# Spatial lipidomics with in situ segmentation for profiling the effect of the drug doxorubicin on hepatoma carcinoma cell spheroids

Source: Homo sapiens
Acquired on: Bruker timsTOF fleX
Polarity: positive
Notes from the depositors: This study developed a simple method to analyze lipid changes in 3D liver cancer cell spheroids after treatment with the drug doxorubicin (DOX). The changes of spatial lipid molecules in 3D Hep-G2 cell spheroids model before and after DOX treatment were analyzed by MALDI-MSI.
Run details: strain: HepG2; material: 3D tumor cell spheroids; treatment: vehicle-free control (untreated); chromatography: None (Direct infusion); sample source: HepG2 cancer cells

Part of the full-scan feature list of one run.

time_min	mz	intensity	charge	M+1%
5.61	239.102	4.9e3	1	11
5.62	395.111	2.3e4	1	15
5.63	283.056	5.6e3	1	23
5.63	375.983	5.2e3	-	-
5.64	357.973	7.1e3	-	-
5.64	344.964	6.7e3	1	21
5.64	333.014	5.7e3	1	18
5.64	433.233	4.8e3	1	33
5.64	361.967	1.6e4	1	36
5.64	184.070	1.9e4	1	7
5.65	395.111	6.7e3	1	12
5.65	732.544	1.1e4	1	42
5.66	273.035	1.3e4	1	16
5.67	786.590	6.6e3	1	49
5.67	733.547	5.3e3	-	-
5.67	760.575	1.4e4	1	47
5.67	758.559	5.1e3	1	51
5.67	732.544	1.2e4	-	-
5.67	706.529	8.9e3	1	41
5.68	496.715	1.8e4	-	-
5.68	382.820	1.3e4	1	9
5.68	381.813	6.1e3	-	-
5.68	495.707	4.8e3	-	-
5.68	395.111	6.0e3	-	-
5.68	734.558	6.7e3	1	35
5.68	728.510	5.5e3	-	-
5.71	754.526	5.5e3	-	-
5.72	273.035	9.4e3	1	18
5.72	782.557	8.4e3	-	-
5.72	786.590	7.3e3	1	48
5.72	758.559	5.4e3	1	56
5.73	283.065	5.2e3	-	-
5.73	261.084	6.6e3	1	9
5.75	395.111	1.7e4	1	14
5.75	239.102	5.5e3	1	9
5.76	361.967	2.3e4	-	-
5.77	433.233	5.9e3	1	32
5.77	382.820	7.1e3	-	-
5.77	375.983	6.9e3	1	25
5.77	357.973	1.2e4	1	25
5.77	333.014	8.6e3	1	15
5.77	362.973	8.4e3	1	18
5.77	344.964	8.2e3	1	19
5.77	247.084	5.9e3	1	15
5.78	786.590	8.1e3	-	-
5.78	758.559	6.3e3	1	45
5.78	283.057	6.2e3	1	28
5.78	395.111	8.6e3	1	16
5.78	808.571	5.1e3	1	41
5.79	357.973	4.7e3	1	26
5.80	760.575	1.8e4	1	44
5.80	732.544	1.2e4	1	48
5.80	706.529	8.5e3	1	44
5.80	758.559	5.7e3	-	-
5.80	754.525	4.8e3	-	-
5.80	734.558	6.7e3	-	-
5.81	782.557	8.5e3	1	44
5.81	728.510	5.5e3	-	-
5.82	754.526	4.7e3	1	45
5.82	395.111	5.3e3	1	20
5.82	273.035	8.7e3	-	-
5.84	184.070	2.4e4	1	8
5.84	732.544	7.9e3	-	-
5.85	382.820	1.8e4	-	-
5.85	381.813	1.0e4	-	-
5.86	273.035	1.0e4	1	15
5.86	283.065	5.0e3	1	15
5.87	184.070	1.1e4	-	-
5.87	261.084	7.4e3	1	12
5.87	273.035	2.3e4	1	18
5.87	361.967	7.7e3	1	39
5.87	357.973	5.9e3	1	25
5.88	395.111	1.8e4	1	13
5.90	344.965	8.2e3	1	19
5.90	333.014	7.3e3	1	16
5.90	357.973	7.2e3	1	27
5.90	381.813	2.3e4	-	-
5.90	495.707	1.6e4	-	-
5.90	364.810	7.4e3	-	-
5.90	433.233	7.1e3	1	35
5.90	610.610	6.4e3	-	-
5.90	494.715	6.4e3	-	-
5.90	360.701	6.1e3	-	-
5.90	246.806	5.8e3	-	-
5.90	250.915	5.0e3	-	-
5.92	283.057	5.6e3	1	25
5.92	786.590	7.0e3	1	47
5.94	760.575	1.7e4	1	45
5.94	732.544	1.4e4	1	36
5.94	706.529	1.0e4	-	-
5.94	782.557	9.1e3	1	54
5.94	758.559	5.9e3	1	47
5.94	754.526	5.8e3	1	42
5.95	734.559	7.1e3	1	38
5.95	728.510	5.8e3	1	45
5.96	457.014	4.8e3	-	-
5.97	706.529	9.3e3	1	48
5.97	734.559	7.1e3	1	37
5.97	733.548	4.8e3	-	-
5.97	754.526	5.1e3	-	-
